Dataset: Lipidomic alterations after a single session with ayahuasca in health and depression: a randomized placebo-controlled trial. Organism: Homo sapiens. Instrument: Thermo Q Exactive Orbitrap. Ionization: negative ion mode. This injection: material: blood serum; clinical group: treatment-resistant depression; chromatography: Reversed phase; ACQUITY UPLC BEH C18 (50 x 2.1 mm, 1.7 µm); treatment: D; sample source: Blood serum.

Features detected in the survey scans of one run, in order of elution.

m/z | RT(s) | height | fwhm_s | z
229.144 | 133 | 7.8e4 | 50 | -
136.936 | 134 | 7.2e4 | 58 | -
401.218 | 136 | 8.1e4 | 65 | -
153.092 | 136 | 6.7e4 | 67 | -
285.207 | 137 | 6.7e4 | 70 | -
162.940 | 137 | 7.5e4 | 10 | -
394.902 | 137 | 6.8e4 | 26 | -
141.011 | 138 | 2.8e5 | 14 | -
142.975 | 138 | 8.6e4 | 13 | -
270.935 | 139 | 1.2e5 | 9 | -
430.861 | 139 | 7.9e4 | 30 | -
141.026 | 139 | 7.6e4 | 13 | -
330.902 | 139 | 1.5e5 | 16 | -
408.879 | 139 | 8.2e4 | 35 | -
589.338 | 139 | 7.5e4 | 5 | -
131.061 | 140 | 6.8e4 | 53 | -
146.960 | 141 | 1.3e5 | 16 | -
543.284 | 142 | 1.0e5 | 29 | -
234.976 | 142 | 1.0e5 | 118 | -
140.973 | 142 | 1.3e5 | 10 | -
234.929 | 143 | 1.3e5 | 59 | -
275.971 | 143 | 7.4e4 | 50 | -
307.122 | 144 | 1.4e5 | 5 | -
332.884 | 145 | 1.3e5 | 65 | -
573.805 | 145 | 7.2e4 | 13 | -
227.092 | 145 | 6.7e4 | 18 | -
349.205 | 146 | 8.2e4 | 7 | -
357.192 | 146 | 7.5e4 | 109 | -
654.808 | 147 | 1.1e5 | 55 | -
335.220 | 147 | 1.1e5 | 5 | -
116.929 | 147 | 8.3e4 | 52 | -
146.960 | 148 | 1.4e5 | 17 | -
330.956 | 148 | 1.4e5 | 84 | -
298.156 | 149 | 6.6e4 | 5 | -
294.888 | 150 | 2.6e5 | 138 | -
435.861 | 150 | 1.3e5 | 78 | -
141.012 | 151 | 2.2e5 | 7 | -
494.828 | 151 | 9.7e4 | 61 | -
125.900 | 151 | 8.5e4 | 8 | -
290.883 | 151 | 6.8e4 | 12 | -
430.835 | 152 | 2.0e5 | 67 | -
140.972 | 152 | 1.3e5 | 16 | -
436.858 | 152 | 8.3e4 | 71 | -
141.026 | 152 | 8.1e4 | 6 | -
117.019 | 152 | 7.1e4 | 64 | -
392.906 | 153 | 3.3e5 | 165 | -
141.063 | 155 | 1.0e5 | 8 | -
141.011 | 156 | 2.8e5 | 15 | -
146.960 | 156 | 1.3e5 | 19 | -
172.950 | 156 | 8.6e4 | 24 | -
392.851 | 156 | 6.7e4 | 78 | -
156.951 | 157 | 9.3e4 | 92 | -
385.236 | 158 | 1.1e5 | 7 | -
294.179 | 158 | 6.7e4 | 19 | -
314.873 | 160 | 9.5e4 | 96 | -
127.040 | 162 | 1.2e5 | 70 | -
274.879 | 162 | 7.8e4 | 77 | -
431.835 | 164 | 7.4e4 | 44 | -
141.011 | 165 | 2.6e5 | 5 | -
161.045 | 165 | 8.0e4 | 81 | -
173.045 | 165 | 7.3e4 | 81 | -
434.861 | 166 | 4.1e5 | 80 | -
572.805 | 166 | 1.5e5 | 55 | -
628.746 | 166 | 7.8e4 | 61 | -
125.900 | 166 | 7.2e4 | 7 | -
372.865 | 167 | 1.4e5 | 70 | -
140.972 | 167 | 1.4e5 | 10 | -
146.960 | 167 | 1.2e5 | 13 | -
387.202 | 167 | 6.9e4 | 11 | -
290.883 | 168 | 8.2e4 | 16 | -
141.024 | 169 | 1.3e5 | 46 | -
141.011 | 170 | 2.5e5 | 7 | -
172.950 | 170 | 8.5e4 | 48 | -
347.171 | 170 | 7.5e4 | 7 | -
516.809 | 170 | 7.3e4 | 39 | -
172.951 | 170 | 6.7e4 | 18 | -
508.812 | 171 | 1.4e5 | 59 | -
146.960 | 171 | 1.2e5 | 16 | -
312.899 | 173 | 3.1e5 | 85 | -
550.769 | 174 | 8.2e4 | 42 | -
512.838 | 174 | 1.3e5 | 53 | -
141.011 | 175 | 2.4e5 | 12 | -
141.063 | 175 | 1.0e5 | 6 | -
375.221 | 176 | 2.6e5 | 7 | 1
361.236 | 177 | 3.2e5 | 7 | 1
300.912 | 177 | 8.5e4 | 71 | -
470.828 | 177 | 7.5e4 | 71 | -
376.891 | 178 | 1.1e5 | 53 | -
293.891 | 180 | 3.7e5 | 145 | -
334.993 | 180 | 9.0e4 | 82 | -
352.857 | 180 | 8.0e4 | 64 | -
290.883 | 180 | 7.0e4 | 10 | -
235.921 | 180 | 7.0e4 | 86 | -
339.290 | 180 | 6.9e4 | 75 | -
293.945 | 181 | 1.0e5 | 77 | -
136.936 | 181 | 7.9e4 | 7 | -
352.949 | 182 | 1.3e5 | 77 | -
131.035 | 182 | 7.2e4 | 31 | -
371.170 | 182 | 6.7e4 | 13 | -
448.846 | 182 | 1.2e5 | 21 | 1
